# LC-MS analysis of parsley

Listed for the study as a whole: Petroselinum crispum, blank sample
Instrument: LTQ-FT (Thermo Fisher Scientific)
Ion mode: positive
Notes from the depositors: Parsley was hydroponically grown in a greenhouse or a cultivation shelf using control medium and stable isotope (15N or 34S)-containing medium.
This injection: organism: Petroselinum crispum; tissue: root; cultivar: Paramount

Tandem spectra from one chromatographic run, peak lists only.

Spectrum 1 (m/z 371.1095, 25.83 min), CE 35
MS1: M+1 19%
```text
209.0030, 100%
191.0229, 8%
353.0767, 8%
163.1126, 7%
328.2228, 4%
```

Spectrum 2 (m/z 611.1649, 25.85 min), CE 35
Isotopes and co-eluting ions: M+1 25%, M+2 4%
```text
449.1981, 100%
319.0458, 28%
448.1675, 10%
481.1987, 7%
593.3411, 3%
```

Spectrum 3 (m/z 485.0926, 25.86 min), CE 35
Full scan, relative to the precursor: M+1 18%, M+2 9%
```text
355.1731, 100%
354.3079, 11%
467.2801, 8%
337.0571, 4%
```

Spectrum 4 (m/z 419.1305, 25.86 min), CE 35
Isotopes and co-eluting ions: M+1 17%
```text
375.2424, 100%
401.2379, 53%
357.1967, 43%
333.2658, 35%
171.0167, 27%
153.0687, 17%
339.1764, 10%
135.0919, 5%
136.9970, 3%
```

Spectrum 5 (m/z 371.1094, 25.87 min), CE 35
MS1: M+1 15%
```text
208.9975, 100%
190.9913, 8%
353.2787, 7%
163.1299, 4%
```

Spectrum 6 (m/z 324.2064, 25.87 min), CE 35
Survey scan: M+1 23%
```text
268.1694, 100%
212.0580, 3%
```

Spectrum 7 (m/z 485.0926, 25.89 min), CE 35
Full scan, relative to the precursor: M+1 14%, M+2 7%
```text
355.1717, 100%
354.2867, 12%
467.3062, 8%
337.0259, 4%
```

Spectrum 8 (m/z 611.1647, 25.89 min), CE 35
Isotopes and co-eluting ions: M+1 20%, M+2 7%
```text
449.1710, 100%
319.0498, 30%
448.1756, 11%
481.1504, 7%
593.3537, 3%
```

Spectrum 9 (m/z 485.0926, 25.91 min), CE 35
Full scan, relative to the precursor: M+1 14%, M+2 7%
```text
355.1227, 100%
356.1320, 14%
467.2030, 7%
```

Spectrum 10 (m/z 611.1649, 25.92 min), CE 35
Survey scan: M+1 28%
```text
449.2054, 100%
319.0963, 28%
448.2774, 16%
481.1198, 7%
593.3224, 4%
```

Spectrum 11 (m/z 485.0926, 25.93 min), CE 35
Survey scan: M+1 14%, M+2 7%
```text
355.1322, 100%
356.1350, 18%
467.2038, 7%
```

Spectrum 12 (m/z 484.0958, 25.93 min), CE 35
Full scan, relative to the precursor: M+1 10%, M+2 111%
```text
354.1135, 100%
355.1266, 33%
466.3329, 10%
336.1318, 3%
```

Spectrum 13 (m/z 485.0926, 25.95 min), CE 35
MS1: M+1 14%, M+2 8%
```text
355.1513, 100%
354.2404, 12%
467.2210, 6%
337.1393, 4%
```

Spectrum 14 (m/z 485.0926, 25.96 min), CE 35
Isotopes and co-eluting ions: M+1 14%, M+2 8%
```text
355.1465, 100%
356.1024, 16%
467.2122, 6%
```

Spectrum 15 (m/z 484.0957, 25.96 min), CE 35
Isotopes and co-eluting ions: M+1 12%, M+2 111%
```text
354.1526, 100%
355.1459, 32%
466.1454, 9%
336.0111, 4%
```

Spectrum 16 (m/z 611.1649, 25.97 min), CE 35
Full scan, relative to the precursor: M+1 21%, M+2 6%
```text
449.1927, 100%
319.1285, 31%
448.4406, 19%
481.2358, 7%
593.3340, 4%
```

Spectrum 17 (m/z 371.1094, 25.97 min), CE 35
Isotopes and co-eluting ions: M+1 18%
```text
209.0723, 100%
191.0333, 9%
353.1682, 4%
352.2605, 3%
163.0403, 3%
```

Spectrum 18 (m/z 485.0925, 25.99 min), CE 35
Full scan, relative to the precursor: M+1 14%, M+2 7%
```text
355.1501, 100%
354.2958, 13%
467.3005, 7%
337.0942, 4%
```

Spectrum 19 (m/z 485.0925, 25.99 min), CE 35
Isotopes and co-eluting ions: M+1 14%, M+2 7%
```text
355.1514, 100%
356.1588, 21%
467.1985, 7%
```

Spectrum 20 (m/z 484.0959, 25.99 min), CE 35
```text
354.1980, 100%
355.2451, 30%
466.3095, 9%
353.2513, 4%
```

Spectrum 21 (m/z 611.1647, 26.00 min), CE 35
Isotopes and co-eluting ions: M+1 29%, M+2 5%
```text
449.2923, 100%
319.1198, 30%
448.4222, 18%
481.0142, 8%
```

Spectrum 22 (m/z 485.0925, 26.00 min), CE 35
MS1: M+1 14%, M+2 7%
```text
357.1229, 100%
356.1809, 98%
355.1804, 43%
468.2260, 9%
469.2597, 8%
339.1814, 4%
```

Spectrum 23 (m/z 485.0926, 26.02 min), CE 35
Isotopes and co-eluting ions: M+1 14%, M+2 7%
```text
355.1252, 100%
354.2797, 14%
467.2209, 8%
337.0631, 4%
```

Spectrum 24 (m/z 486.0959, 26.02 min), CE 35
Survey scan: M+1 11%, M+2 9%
```text
355.1500, 100%
356.1462, 20%
467.2073, 7%
337.0562, 3%
```

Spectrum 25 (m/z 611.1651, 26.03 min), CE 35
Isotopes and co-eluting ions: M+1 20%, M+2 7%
```text
449.1548, 100%
319.1498, 31%
448.3489, 17%
481.2059, 8%
593.3193, 4%
318.3233, 3%
```

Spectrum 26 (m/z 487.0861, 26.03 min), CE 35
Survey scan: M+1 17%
```text
357.1190, 100%
356.1707, 98%
355.1228, 43%
468.1794, 10%
469.1783, 9%
339.1866, 5%
```

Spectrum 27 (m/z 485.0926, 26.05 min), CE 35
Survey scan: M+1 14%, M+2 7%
```text
355.1418, 100%
354.3188, 15%
467.2380, 8%
337.1979, 5%
```

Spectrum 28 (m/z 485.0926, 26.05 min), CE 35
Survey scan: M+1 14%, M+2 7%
```text
355.1549, 100%
356.1295, 19%
467.2254, 5%
337.1019, 3%
```

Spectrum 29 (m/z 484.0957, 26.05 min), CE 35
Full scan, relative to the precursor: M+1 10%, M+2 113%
```text
354.1134, 100%
355.1369, 31%
466.3523, 8%
336.0733, 4%
```

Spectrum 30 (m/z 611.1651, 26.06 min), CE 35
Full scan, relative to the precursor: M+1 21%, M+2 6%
```text
449.2158, 100%
319.1164, 31%
448.1313, 12%
481.1496, 8%
593.3970, 3%
```

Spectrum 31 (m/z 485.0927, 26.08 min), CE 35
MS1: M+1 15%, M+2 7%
```text
355.1414, 100%
354.2854, 14%
467.2794, 8%
337.0912, 4%
```

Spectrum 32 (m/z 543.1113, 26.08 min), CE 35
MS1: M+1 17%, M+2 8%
```text
337.0928, 100%
413.2399, 72%
336.3711, 16%
412.2784, 13%
525.3467, 12%
309.1777, 12%
233.1135, 7%
319.1198, 6%
```

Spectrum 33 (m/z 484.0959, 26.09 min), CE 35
```text
354.1208, 100%
355.2319, 26%
466.3172, 9%
```

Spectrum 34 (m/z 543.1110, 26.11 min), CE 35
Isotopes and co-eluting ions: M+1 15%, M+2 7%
```text
337.0620, 100%
413.1603, 69%
336.1813, 18%
412.2309, 14%
525.3444, 13%
309.1343, 13%
233.1429, 6%
319.0261, 6%
```

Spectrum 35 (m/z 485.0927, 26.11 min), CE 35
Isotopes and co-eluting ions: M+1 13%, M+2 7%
```text
355.1260, 100%
354.2983, 15%
467.3130, 8%
337.0577, 4%
```

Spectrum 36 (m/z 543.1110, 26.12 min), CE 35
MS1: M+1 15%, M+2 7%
```text
337.0281, 100%
413.1013, 82%
338.1226, 23%
414.1074, 20%
525.2579, 12%
309.1172, 9%
233.0705, 6%
526.3041, 4%
319.0696, 4%
310.1902, 3%
```

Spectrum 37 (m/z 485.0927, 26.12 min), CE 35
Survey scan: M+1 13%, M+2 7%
```text
355.1541, 100%
356.1562, 14%
467.2023, 7%
337.1226, 3%
```

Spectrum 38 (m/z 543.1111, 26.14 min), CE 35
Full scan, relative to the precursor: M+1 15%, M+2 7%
```text
337.0865, 100%
413.1772, 62%
412.3898, 18%
309.1100, 12%
336.0881, 11%
525.3599, 10%
233.0227, 7%
319.1207, 6%
```

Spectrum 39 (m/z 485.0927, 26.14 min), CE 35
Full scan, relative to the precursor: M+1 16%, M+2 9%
```text
355.1230, 100%
354.3401, 16%
467.3195, 8%
337.0754, 4%
```

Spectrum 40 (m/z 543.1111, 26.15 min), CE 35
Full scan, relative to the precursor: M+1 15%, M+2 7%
```text
338.1259, 100%
414.1543, 100%
339.1168, 88%
415.1378, 68%
337.1319, 55%
413.1326, 33%
526.2171, 21%
527.2219, 11%
310.1107, 9%
311.0881, 9%
308.9982, 7%
233.1535, 7%
320.1531, 4%
321.1295, 4%
```

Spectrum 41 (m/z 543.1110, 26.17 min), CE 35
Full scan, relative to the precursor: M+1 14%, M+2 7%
```text
337.0385, 100%
413.0668, 91%
338.0866, 20%
414.0939, 19%
525.2785, 14%
309.0618, 10%
233.0084, 6%
319.1909, 5%
526.2518, 4%
```

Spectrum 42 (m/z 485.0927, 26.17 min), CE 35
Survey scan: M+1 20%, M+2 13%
```text
355.1501, 100%
354.1728, 10%
467.2254, 7%
337.1589, 5%
```

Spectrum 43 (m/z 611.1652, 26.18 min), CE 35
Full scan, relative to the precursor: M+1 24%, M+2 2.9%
```text
449.1945, 100%
319.1330, 29%
448.4070, 20%
481.1055, 8%
318.2664, 4%
```

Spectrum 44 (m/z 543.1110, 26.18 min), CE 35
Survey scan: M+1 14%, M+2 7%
```text
339.0759, 100%
338.0685, 83%
414.1299, 80%
415.0956, 75%
337.0853, 53%
413.1286, 31%
526.2399, 16%
311.0992, 12%
527.3107, 11%
310.0428, 8%
233.0338, 8%
321.1541, 6%
309.0438, 6%
320.1859, 4%
```

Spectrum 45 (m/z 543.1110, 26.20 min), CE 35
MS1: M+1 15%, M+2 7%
```text
337.1124, 100%
413.1779, 65%
412.3707, 17%
336.0706, 11%
309.1501, 11%
525.3515, 10%
233.0470, 7%
319.1003, 6%
```

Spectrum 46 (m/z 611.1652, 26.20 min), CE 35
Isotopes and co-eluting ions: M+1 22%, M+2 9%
```text
449.1937, 100%
319.0723, 35%
448.3948, 19%
481.1402, 8%
```

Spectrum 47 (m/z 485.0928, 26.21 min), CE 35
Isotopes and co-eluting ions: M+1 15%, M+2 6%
```text
355.1215, 100%
354.3466, 13%
467.2108, 8%
337.1260, 4%
```

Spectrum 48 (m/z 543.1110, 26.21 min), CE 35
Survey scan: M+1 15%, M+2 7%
```text
339.0784, 100%
415.1863, 79%
338.0975, 74%
414.1398, 73%
337.0686, 51%
413.1177, 27%
526.2062, 15%
527.2654, 14%
311.1555, 13%
310.1575, 7%
321.0784, 7%
233.0511, 7%
309.0922, 6%
234.0992, 4%
```

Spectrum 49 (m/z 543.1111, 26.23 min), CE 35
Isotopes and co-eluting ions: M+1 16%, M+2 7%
```text
337.0662, 100%
413.1332, 69%
412.1697, 13%
525.2557, 12%
336.0814, 11%
309.2211, 10%
233.1078, 6%
319.2205, 4%
```

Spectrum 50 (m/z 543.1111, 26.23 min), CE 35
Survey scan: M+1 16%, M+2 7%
```text
337.1205, 100%
413.0882, 79%
338.1042, 27%
414.2119, 23%
309.0974, 10%
525.2709, 10%
233.0751, 5%
526.2722, 5%
319.1385, 5%
310.0966, 3%
```

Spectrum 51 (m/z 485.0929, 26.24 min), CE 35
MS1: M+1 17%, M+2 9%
```text
355.1494, 100%
354.1089, 8%
467.2244, 7%
337.0515, 5%
```

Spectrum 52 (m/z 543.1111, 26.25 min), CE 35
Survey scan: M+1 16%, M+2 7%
```text
414.1150, 100%
338.0854, 94%
339.0962, 79%
337.0736, 57%
415.1397, 53%
413.0834, 31%
526.2464, 17%
527.3031, 10%
311.0836, 8%
233.0887, 7%
309.1002, 6%
310.1225, 6%
320.2213, 4%
321.2291, 3%
```

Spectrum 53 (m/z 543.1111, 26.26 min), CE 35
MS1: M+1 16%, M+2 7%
```text
337.1159, 100%
413.1328, 68%
336.1968, 12%
309.1058, 12%
412.1058, 11%
525.2751, 10%
233.0851, 7%
319.1652, 5%
```

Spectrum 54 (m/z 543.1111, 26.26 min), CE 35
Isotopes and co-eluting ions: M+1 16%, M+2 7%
```text
337.0489, 100%
413.1252, 87%
338.0787, 24%
414.1063, 19%
525.2606, 12%
309.1154, 11%
233.0243, 6%
319.1946, 5%
526.2912, 5%
```

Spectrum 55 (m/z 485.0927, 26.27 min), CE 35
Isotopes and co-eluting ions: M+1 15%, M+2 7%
```text
355.1352, 100%
354.3131, 14%
467.2664, 8%
337.1479, 5%
```

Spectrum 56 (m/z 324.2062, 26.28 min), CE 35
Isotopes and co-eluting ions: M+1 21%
```text
268.1808, 100%
212.1111, 3%
```

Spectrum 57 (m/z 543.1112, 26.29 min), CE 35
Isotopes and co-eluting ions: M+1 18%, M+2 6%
```text
337.1226, 100%
413.1747, 72%
309.0689, 12%
525.2866, 12%
412.2599, 11%
336.1396, 10%
233.0583, 8%
319.1213, 6%
```

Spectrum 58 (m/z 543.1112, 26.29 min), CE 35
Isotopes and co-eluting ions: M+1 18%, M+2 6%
```text
337.0883, 100%
413.1387, 77%
338.1119, 39%
414.2025, 26%
525.2582, 12%
309.0790, 10%
526.3207, 7%
233.0254, 6%
310.1130, 4%
319.0712, 4%
```

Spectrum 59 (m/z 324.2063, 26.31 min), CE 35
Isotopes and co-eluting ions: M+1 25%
```text
268.1545, 100%
212.1824, 3%
```

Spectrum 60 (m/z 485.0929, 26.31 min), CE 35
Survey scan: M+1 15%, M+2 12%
```text
355.1437, 100%
354.3256, 11%
467.2645, 8%
337.1569, 5%
```

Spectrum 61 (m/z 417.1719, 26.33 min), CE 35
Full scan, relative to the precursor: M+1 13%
```text
339.0160, 100%
320.8655, 64%
338.2829, 21%
398.9398, 14%
340.0716, 8%
287.2505, 7%
162.9613, 5%
398.2094, 5%
321.9959, 5%
302.9289, 4%
371.1535, 4%
```

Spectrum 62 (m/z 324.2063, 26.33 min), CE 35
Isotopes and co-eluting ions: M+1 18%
```text
268.1630, 100%
212.0701, 4%
```

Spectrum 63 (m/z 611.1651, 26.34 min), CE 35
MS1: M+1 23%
```text
449.2719, 100%
319.1781, 37%
448.2845, 14%
481.0868, 7%
593.2432, 5%
535.1091, 3%
```

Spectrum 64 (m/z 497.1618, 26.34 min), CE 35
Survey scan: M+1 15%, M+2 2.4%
```text
320.8864, 100%
267.1056, 47%
302.9471, 45%
338.9376, 42%
357.2199, 32%
162.9992, 21%
479.2998, 21%
451.1311, 19%
145.1111, 16%
207.1416, 16%
248.9599, 15%
356.3918, 14%
321.9432, 14%
268.1640, 9%
```

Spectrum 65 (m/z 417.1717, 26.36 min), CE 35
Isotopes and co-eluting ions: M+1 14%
```text
338.8914, 100%
320.9258, 42%
398.7731, 16%
339.9562, 7%
287.2167, 7%
320.2454, 6%
321.9750, 5%
162.9274, 4%
302.9632, 3%
222.7674, 3%
```

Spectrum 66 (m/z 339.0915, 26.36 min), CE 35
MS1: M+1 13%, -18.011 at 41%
```text
321.2045, 100%
320.3773, 46%
162.9483, 36%
261.0271, 22%
247.1591, 11%
297.8782, 9%
279.1271, 9%
144.9980, 8%
293.1595, 8%
303.0430, 7%
189.0984, 7%
258.1938, 6%
236.8578, 5%
277.2693, 5%
```

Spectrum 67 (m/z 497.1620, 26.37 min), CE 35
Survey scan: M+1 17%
```text
320.8520, 100%
267.1714, 56%
302.9318, 48%
338.8263, 36%
357.2451, 33%
479.2608, 22%
162.9621, 19%
230.9832, 13%
145.0441, 13%
321.9197, 12%
284.8793, 12%
478.1714, 11%
451.1183, 10%
249.2472, 10%
```

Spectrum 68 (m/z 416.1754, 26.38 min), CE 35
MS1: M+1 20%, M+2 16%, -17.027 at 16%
```text
339.0585, 100%
321.0562, 44%
320.3463, 16%
338.2736, 13%
398.9708, 13%
163.0364, 5%
398.3106, 4%
302.8659, 4%
369.9915, 4%
```

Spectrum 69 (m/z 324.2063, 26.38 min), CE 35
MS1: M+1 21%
```text
268.1883, 100%
212.1060, 3%
```

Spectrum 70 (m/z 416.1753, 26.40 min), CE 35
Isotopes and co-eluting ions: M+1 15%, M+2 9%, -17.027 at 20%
```text
338.8678, 100%
321.0346, 52%
320.3090, 13%
398.9174, 7%
162.9185, 5%
398.2679, 5%
397.2769, 4%
370.0397, 3%
302.9682, 3%
```

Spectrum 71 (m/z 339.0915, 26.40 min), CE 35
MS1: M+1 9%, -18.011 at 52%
```text
321.1110, 100%
320.2930, 26%
162.9008, 18%
303.1451, 17%
293.1101, 11%
247.2666, 7%
295.0980, 7%
144.9317, 6%
176.9509, 6%
279.1180, 6%
311.1079, 6%
298.0771, 6%
219.1755, 6%
203.1322, 5%
```

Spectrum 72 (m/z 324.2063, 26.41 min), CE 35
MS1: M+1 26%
```text
268.2026, 100%
```

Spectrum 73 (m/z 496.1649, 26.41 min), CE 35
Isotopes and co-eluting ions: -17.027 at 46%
```text
320.8966, 100%
267.0563, 68%
302.9082, 58%
338.9282, 48%
356.2427, 43%
162.9061, 30%
319.3918, 21%
265.1613, 17%
365.1953, 13%
249.0033, 13%
181.1523, 13%
206.9867, 12%
363.1468, 12%
477.4738, 12%
```

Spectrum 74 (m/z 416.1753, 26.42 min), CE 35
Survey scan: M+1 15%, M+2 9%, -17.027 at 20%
```text
338.9246, 100%
320.9432, 50%
399.1057, 12%
340.0447, 11%
287.1784, 10%
338.2941, 8%
321.9971, 7%
162.9774, 6%
320.2008, 5%
398.3683, 5%
```

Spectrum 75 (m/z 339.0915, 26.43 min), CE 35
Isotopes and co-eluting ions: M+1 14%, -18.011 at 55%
```text
321.0070, 100%
163.0005, 20%
320.2447, 17%
247.0944, 9%
298.1042, 9%
303.0142, 8%
293.0147, 6%
237.2010, 6%
144.9810, 6%
278.9514, 6%
177.0677, 5%
295.1025, 5%
158.8473, 4%
202.9242, 4%
```

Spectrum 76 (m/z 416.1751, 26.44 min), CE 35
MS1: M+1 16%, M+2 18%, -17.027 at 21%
```text
338.9128, 100%
321.0287, 46%
320.2850, 13%
162.9821, 6%
```

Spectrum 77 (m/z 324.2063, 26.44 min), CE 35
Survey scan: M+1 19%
```text
268.2049, 100%
```

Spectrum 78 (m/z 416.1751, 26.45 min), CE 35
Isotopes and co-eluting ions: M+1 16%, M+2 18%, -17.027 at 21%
```text
338.9679, 100%
320.9257, 56%
338.3609, 16%
287.1698, 15%
398.7684, 12%
339.9981, 10%
322.0908, 7%
399.4261, 5%
269.1999, 4%
163.0053, 4%
229.1515, 4%
125.0098, 4%
```

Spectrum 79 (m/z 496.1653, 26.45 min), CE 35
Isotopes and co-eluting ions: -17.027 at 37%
```text
320.8674, 100%
267.1523, 71%
303.1382, 52%
338.9828, 44%
477.2652, 42%
478.2351, 28%
356.1240, 27%
162.8469, 25%
365.2680, 23%
207.1247, 19%
320.1741, 16%
363.1691, 16%
319.0726, 15%
311.0680, 14%
```

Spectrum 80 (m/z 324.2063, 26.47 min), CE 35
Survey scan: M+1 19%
```text
268.1773, 100%
212.0736, 3%
```

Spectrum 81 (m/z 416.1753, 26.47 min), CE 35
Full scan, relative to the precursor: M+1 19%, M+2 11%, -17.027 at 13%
```text
338.9690, 100%
321.0861, 58%
320.3295, 22%
338.3621, 18%
398.3437, 15%
397.3999, 9%
163.0072, 7%
356.0455, 4%
```

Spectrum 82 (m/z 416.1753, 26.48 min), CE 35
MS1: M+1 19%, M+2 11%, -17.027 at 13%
```text
338.8942, 100%
320.9937, 38%
399.1589, 12%
320.2768, 10%
287.1360, 9%
339.9404, 8%
162.7997, 5%
269.1554, 5%
398.2745, 5%
321.9917, 3%
```

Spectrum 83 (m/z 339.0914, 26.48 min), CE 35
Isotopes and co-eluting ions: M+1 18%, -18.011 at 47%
```text
321.1087, 100%
320.3749, 43%
298.0502, 25%
293.0701, 19%
303.0107, 17%
163.0042, 13%
177.0067, 8%
159.0476, 8%
295.0088, 8%
330.3953, 6%
250.8617, 6%
231.0690, 5%
202.1376, 5%
261.0396, 5%
```

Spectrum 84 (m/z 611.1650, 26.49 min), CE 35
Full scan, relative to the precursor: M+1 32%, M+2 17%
```text
449.2039, 100%
319.2011, 27%
448.3959, 19%
593.2703, 10%
481.1588, 7%
429.1552, 3%
```

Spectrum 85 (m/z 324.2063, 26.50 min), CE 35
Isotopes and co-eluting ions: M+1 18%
```text
268.1487, 100%
```

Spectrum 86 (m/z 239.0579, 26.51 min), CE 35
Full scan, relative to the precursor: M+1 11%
```text
221.0583, 100%
100.9995, 5%
132.9742, 4%
```

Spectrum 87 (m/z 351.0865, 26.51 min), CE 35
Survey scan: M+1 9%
```text
189.0082, 100%
170.9550, 13%
333.1465, 3%
```

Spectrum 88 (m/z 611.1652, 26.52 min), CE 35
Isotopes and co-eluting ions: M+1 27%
```text
449.2109, 100%
319.1081, 33%
448.2953, 15%
593.4272, 11%
481.1793, 7%
575.1851, 5%
535.3190, 4%
592.5222, 4%
```

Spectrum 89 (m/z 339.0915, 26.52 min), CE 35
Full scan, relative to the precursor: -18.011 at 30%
```text
321.1420, 100%
298.0164, 32%
320.3804, 27%
292.9914, 21%
294.9340, 17%
278.9583, 15%
203.0357, 14%
302.9647, 14%
162.8628, 11%
176.9657, 10%
329.9031, 7%
277.2312, 6%
251.0902, 6%
261.1801, 5%
```

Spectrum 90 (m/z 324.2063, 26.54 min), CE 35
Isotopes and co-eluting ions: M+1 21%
```text
268.1545, 100%
```

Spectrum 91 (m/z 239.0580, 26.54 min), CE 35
```text
221.0181, 100%
133.0348, 6%
100.9692, 5%
```
